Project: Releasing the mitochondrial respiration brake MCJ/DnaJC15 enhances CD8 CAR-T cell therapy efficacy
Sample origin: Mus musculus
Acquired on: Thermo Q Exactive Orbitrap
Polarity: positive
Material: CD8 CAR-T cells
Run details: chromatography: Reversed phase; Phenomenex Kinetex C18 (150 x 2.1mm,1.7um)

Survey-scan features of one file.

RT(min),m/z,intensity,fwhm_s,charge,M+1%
0.58,201.990,8.6e5,4,-,-
0.58,319.954,7.2e5,2,-,-
0.58,322.945,5.9e5,2,-,-
0.58,462.431,4.4e5,2,-,-
0.59,384.441,1.3e6,4,-,-
0.59,335.933,1.2e6,4,-,-
0.59,342.448,1.2e6,3,-,-
0.59,372.932,1.0e6,4,-,-
0.59,285.474,9.8e5,4,-,-
0.59,264.960,9.7e5,4,-,-
0.59,377.430,9.6e5,4,-,-
0.59,174.034,9.6e5,5,-,-
0.59,344.938,9.6e5,4,-,-
0.59,557.887,9.2e5,3,-,-
0.59,453.425,8.0e5,4,-,-
0.59,329.430,7.5e5,4,-,-
0.59,280.451,7.3e5,3,-,-
0.59,543.889,7.2e5,2,-,-
0.59,165.034,7.2e5,3,-,-
0.59,438.581,6.8e5,2,-,-
0.59,656.885,6.8e5,4,-,-
0.59,368.425,6.8e5,4,-,-
0.59,387.918,6.8e5,2,-,-
0.59,338.937,6.6e5,2,-,-
0.59,291.640,6.1e5,3,-,-
0.59,308.916,6.1e5,2,-,-
0.59,139.018,5.0e5,2,-,-
0.59,262.471,4.7e5,3,-,-
0.59,331.919,1.2e6,4,-,-
0.59,499.902,1.2e6,3,3,49
0.59,638.873,1.0e6,3,-,-
0.59,241.487,9.8e5,3,-,-
0.59,458.888,9.4e5,4,-,-
0.59,446.244,7.8e5,1,-,-
0.59,365.451,7.5e5,3,-,-
0.59,160.009,7.4e5,4,-,-
0.59,529.915,7.3e5,3,-,-
0.59,491.924,7.3e5,4,-,-
0.59,464.930,7.1e5,4,-,-
0.59,395.935,6.9e5,4,-,-
0.59,186.034,6.9e5,4,-,-
0.59,453.918,6.8e5,3,-,-
0.59,502.875,6.7e5,3,-,-
0.59,134.039,6.2e5,3,-,-
0.59,391.899,6.1e5,4,-,-
0.60,449.412,1.3e6,3,-,-
0.60,518.891,1.3e6,2,-,-
0.60,271.476,1.2e6,4,-,-
0.60,488.901,1.1e6,4,-,-
0.60,470.911,1.1e6,2,-,-
0.60,220.973,1.1e6,3,-,-
0.60,324.438,1.0e6,4,-,-
0.60,461.580,9.8e5,3,-,-
0.60,541.894,9.5e5,3,-,-
0.60,465.899,7.9e5,3,-,-
0.60,571.884,7.9e5,3,-,-
0.60,331.950,6.7e5,3,-,-
0.60,177.034,6.1e5,4,-,-
0.60,405.928,6.0e5,3,-,-
0.60,425.924,5.9e5,2,-,-
0.60,435.253,5.7e5,3,-,-
0.60,370.956,5.7e5,4,-,-
0.60,279.482,4.7e5,3,-,-
0.60,273.935,1.3e6,4,-,-
0.60,345.446,1.3e6,4,-,-
0.60,451.901,1.3e6,4,-,-
0.60,432.912,1.3e6,3,-,-
0.60,202.029,1.3e6,4,-,-
0.60,452.248,1.2e6,2,-,-
0.60,300.645,1.2e6,4,-,-
0.60,419.422,1.1e6,3,-,-
0.60,275.953,1.1e6,4,-,-
0.60,131.005,1.1e6,4,-,-
0.60,492.915,1.0e6,2,-,-
0.60,189.034,9.5e5,4,-,-
0.60,435.415,9.5e5,4,-,-
0.60,467.894,9.3e5,3,-,-
0.60,381.938,8.8e5,3,-,-
0.60,299.912,8.8e5,4,-,-
0.60,506.240,8.5e5,2,-,-
0.60,292.925,8.4e5,4,-,-
0.60,292.453,8.0e5,3,-,-
0.60,367.954,7.9e5,3,-,-
0.60,317.922,7.8e5,4,-,-
0.60,453.897,7.7e5,2,-,-
0.60,359.443,7.7e5,4,-,-
0.60,410.417,7.6e5,4,-,-
0.60,478.918,7.3e5,2,-,-
0.60,419.893,7.2e5,3,-,-
0.60,450.923,7.2e5,2,-,-
0.60,389.904,7.2e5,3,-,-
0.60,247.958,6.5e5,3,-,-
0.60,564.896,6.5e5,2,-,-
0.60,122.028,6.2e5,4,-,-
0.60,422.923,5.8e5,3,-,-
0.60,291.945,5.8e5,2,-,-
0.60,138.034,5.6e5,4,-,-
0.61,229.490,1.3e6,4,-,-
0.61,166.029,1.3e6,4,-,-
0.61,211.466,1.2e6,4,-,-
0.61,216.045,1.1e6,4,-,-
0.61,455.915,1.1e6,3,-,-
0.61,400.904,1.1e6,4,-,-
0.61,291.983,1.1e6,4,-,-
0.61,351.962,1.1e6,4,-,-
0.61,398.438,1.0e6,4,-,-
0.61,496.908,1.0e6,4,-,-
0.61,323.967,9.8e5,3,-,-
0.61,497.907,9.3e5,3,-,-
0.61,119.040,9.3e5,3,-,-
0.61,308.947,9.0e5,3,-,-
0.61,444.420,8.8e5,3,-,-
0.61,368.920,8.4e5,4,-,-
0.61,317.953,8.0e5,4,-,-
0.61,347.942,7.7e5,4,-,-
0.61,83.536,7.5e5,2,-,-
0.61,197.499,6.8e5,4,-,-
0.61,380.899,6.2e5,2,-,-
0.61,594.887,6.2e5,4,-,-
0.61,560.884,6.1e5,3,-,-
0.61,225.464,5.8e5,4,-,-
0.61,321.935,5.0e5,2,-,-
0.61,485.941,1.3e6,4,-,-
0.61,324.932,1.3e6,2,-,-
0.61,516.873,1.2e6,2,-,-
0.61,426.904,1.1e6,4,-,-
0.61,177.009,1.1e6,2,-,-
0.61,166.971,9.9e5,4,-,-
0.61,378.418,9.7e5,1,-,-
0.61,472.886,9.6e5,4,-,-
0.61,241.456,9.2e5,4,-,-
0.61,428.428,8.9e5,4,-,-
0.61,495.888,8.7e5,3,-,-
0.61,490.897,8.4e5,4,-,-
0.61,485.904,8.0e5,3,-,-
0.61,322.914,7.6e5,4,-,-
0.61,326.958,7.1e5,2,-,-
0.61,435.583,6.9e5,3,-,-
0.61,287.955,6.8e5,1,-,-
0.61,421.417,6.3e5,4,-,-
0.61,232.963,5.5e5,4,-,-
0.61,467.931,5.2e5,4,-,-
0.62,392.962,1.2e6,4,-,-
0.62,149.002,1.2e6,4,-,-
0.62,141.516,1.1e6,4,-,-
0.62,190.482,1.1e6,4,-,-
0.62,134.003,1.1e6,4,-,-
0.62,310.957,1.1e6,1,-,-
0.62,202.470,1.1e6,1,-,-
0.62,287.932,1.1e6,4,-,-
0.62,405.896,1.0e6,3,-,-
0.62,257.943,1.0e6,4,-,-
0.62,336.441,9.7e5,4,-,-
0.62,366.925,9.3e5,4,-,-
0.62,361.909,7.9e5,3,-,-
0.62,390.901,7.7e5,1,-,-
0.62,261.956,7.4e5,2,-,-
0.62,374.951,7.3e5,4,-,-
0.62,113.005,7.3e5,4,-,-
0.62,392.416,7.2e5,1,-,-
0.62,72.987,7.0e5,3,-,-
0.62,234.940,7.0e5,4,-,-
0.62,441.917,6.6e5,1,-,-
0.62,281.003,6.3e5,3,-,-
0.62,361.940,6.1e5,4,-,-
0.62,79.018,1.3e6,3,-,-
0.62,290.444,1.3e6,1,-,-
0.62,199.981,1.2e6,1,-,-
0.62,325.426,9.8e5,1,-,-
0.62,296.960,9.3e5,1,-,-
0.62,214.953,9.0e5,1,-,-
0.62,186.958,8.4e5,1,-,-
0.62,381.904,7.8e5,1,-,-
0.62,260.464,7.8e5,3,-,-
0.62,246.457,7.6e5,2,-,-
0.62,271.972,7.5e5,1,-,-
0.62,432.255,7.5e5,3,-,-
0.62,369.413,7.3e5,1,-,-
0.62,423.435,6.5e5,4,-,-
0.62,167.024,6.0e5,4,-,-
0.62,215.993,9.3e5,1,-,-
0.62,468.891,8.6e5,1,-,-
0.63,252.951,5.7e5,1,-,-
0.63,157.170,4.4e5,1,-,-
0.63,508.906,1.2e6,4,-,-
0.63,400.926,1.1e6,5,-,-
0.63,292.944,1.0e6,1,-,-
0.63,156.077,6.8e5,1,-,-
0.63,170.962,2.2e5,2,-,-
0.64,446.888,1.1e6,1,-,-
0.64,458.882,7.4e5,1,-,-
0.64,322.907,6.1e5,1,-,-
0.64,514.875,5.8e5,1,-,-
0.64,594.859,5.4e5,1,-,-
0.64,176.122,5.1e5,2,-,-
0.64,198.957,4.9e5,1,-,-
0.64,106.951,4.9e5,1,-,-
0.64,254.920,4.7e5,1,-,-
0.64,582.863,4.7e5,1,-,-
0.64,368.892,2.1e5,1,-,-
